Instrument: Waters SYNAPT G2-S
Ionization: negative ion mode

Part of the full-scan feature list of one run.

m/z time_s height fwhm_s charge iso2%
323.220 353 3.5e2 22 - -
466.884 353 3.3e2 14 - -
254.925 353 3.2e2 25 - -
550.842 354 3.8e2 11 - -
453.925 354 2.9e2 29 - -
388.996 355 2.4e3 10 1 60
164.036 355 9.4e2 10 - -
131.062 355 5.9e2 9 - -
157.087 355 4.5e2 9 - -
208.961 355 3.5e2 74 - -
379.212 355 3.3e2 4 - -
477.177 355 2.9e2 7 - -
275.104 356 1.1e3 5 - -
446.906 356 1.1e3 32 - -
734.241 356 5.1e2 3 - -
165.030 356 4.4e2 9 - -
137.025 356 4.2e2 37 - -
598.266 358 2.1e3 4 1 -
523.177 358 8.9e2 5 - -
666.255 358 5.8e2 4 - -
214.914 358 3.0e2 13 - -
591.165 359 8.4e2 5 - -
659.150 359 7.3e2 4 - -
209.095 359 4.5e2 4 - -
240.930 359 3.3e2 34 - -
281.249 360 6.1e2 36 - -
636.241 360 5.5e2 5 - -
428.900 360 3.5e2 28 - -
144.046 360 3.3e2 13 - -
568.256 361 2.1e3 5 - -
582.270 361 2.1e3 6 1 -
534.841 361 4.0e2 11 - -
604.268 362 1.2e3 6 - -
718.246 362 4.7e2 6 - -
394.890 362 3.8e2 22 - -
740.238 362 3.2e2 5 - -
536.280 363 1.2e3 5 - -
506.270 363 9.3e2 7 - -
484.289 363 3.6e2 5 - -
529.263 363 3.0e2 9 - -
